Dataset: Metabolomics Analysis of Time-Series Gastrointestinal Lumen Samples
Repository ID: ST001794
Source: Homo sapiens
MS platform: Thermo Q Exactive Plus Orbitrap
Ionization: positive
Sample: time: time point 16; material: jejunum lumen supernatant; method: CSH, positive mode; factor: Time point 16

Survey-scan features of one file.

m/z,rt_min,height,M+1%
310.3114,3.40,1.2e5,-
196.1598,3.41,1.5e5,-
278.8944,3.41,1.5e5,-
225.2101,3.41,1.4e5,-
180.1601,3.41,1.4e5,-
460.2710,3.41,1.2e5,-
947.5062,3.42,1.9e5,49
991.4698,3.42,1.2e5,-
409.3846,3.42,1.1e5,-
925.5243,3.43,4.7e5,45
502.4121,3.43,1.3e5,-
779.5634,3.44,4.5e5,42
350.3067,3.44,1.3e5,-
214.0348,3.44,6.4e5,7
214.0747,3.44,4.4e5,-
701.6213,3.44,3.3e5,-
723.6038,3.44,1.2e5,-
346.8823,3.44,1.2e5,-
534.8747,3.46,1.1e5,-
214.1492,3.47,5.9e5,-
216.9236,3.47,4.7e5,-
362.9278,3.47,3.8e5,-
620.4551,3.47,2.9e5,50
294.9401,3.47,1.6e5,-
969.4876,3.47,1.3e5,-
568.4295,3.48,2.3e5,45
220.9352,3.48,2.2e5,-
458.4218,3.48,1.3e5,-
637.4709,3.48,1.4e5,-
196.1620,3.48,1.2e5,-
139.1235,3.49,6.6e5,-
196.1806,3.49,1.7e5,-
481.2556,3.51,4.7e5,-
454.2946,3.51,3.1e5,-
191.0710,3.51,3.0e5,-
123.0991,3.51,2.8e5,-
200.8832,3.51,1.9e5,-
304.1773,3.51,1.9e5,-
549.2431,3.51,1.7e5,-
819.5209,3.51,4.3e5,44
209.0816,3.51,4.1e5,-
261.1497,3.51,3.9e5,-
705.3584,3.51,3.6e5,-
773.3471,3.51,3.2e5,-
123.1018,3.51,2.0e5,-
140.9979,3.52,1.4e5,-
783.5776,3.54,4.8e5,45
458.4221,3.54,7.5e5,25
394.3031,3.54,6.3e5,-
472.4379,3.54,6.0e5,36
745.5758,3.55,1.7e5,-
474.3805,3.55,1.5e5,-
210.0590,3.55,1.4e5,-
549.4179,3.55,1.2e5,-
447.4324,3.56,5.0e5,29
441.3356,3.56,1.9e5,-
738.5097,3.57,7.6e5,47
405.3856,3.57,4.1e5,32
461.4485,3.57,4.1e5,-
658.4444,3.57,2.3e5,-
760.4919,3.57,1.8e5,-
782.4736,3.57,1.6e5,-
213.2287,3.57,1.5e5,-
214.9575,3.57,1.5e5,-
395.3147,3.58,2.4e5,-
237.0775,3.58,1.2e5,-
214.1466,3.59,6.3e5,-
490.4273,3.59,4.7e5,44
608.8793,3.59,1.1e5,-
430.9153,3.60,4.0e5,-
225.2101,3.60,1.6e5,-
142.0044,3.60,3.5e5,-
466.8867,3.60,1.6e5,-
488.8744,3.61,1.4e5,-
196.1598,3.62,1.5e5,-
454.2942,3.62,1.3e5,-
420.8865,3.63,2.2e5,-
294.9401,3.63,2.2e5,-
488.4484,3.63,1.3e5,-
352.8990,3.64,2.4e5,-
424.8984,3.64,1.5e5,-
540.8914,3.64,1.4e5,-
346.8821,3.65,1.3e5,-
356.9107,3.66,2.6e5,-
449.3246,3.66,1.9e5,-
472.9037,3.66,1.8e5,-
198.1966,3.66,1.2e5,-
362.9276,3.67,4.1e5,-
196.1803,3.67,1.6e5,-
755.5635,3.67,1.8e5,41
131.1629,3.68,5.6e5,-
430.4270,3.69,4.8e5,30
597.4149,3.69,4.7e5,47
407.3513,3.69,4.4e5,29
278.8944,3.69,1.8e5,-
218.9207,3.69,1.5e5,-
217.1056,3.70,1.6e5,-
214.0326,3.70,6.9e5,12
534.8745,3.70,1.3e5,-
214.1502,3.72,6.2e5,-
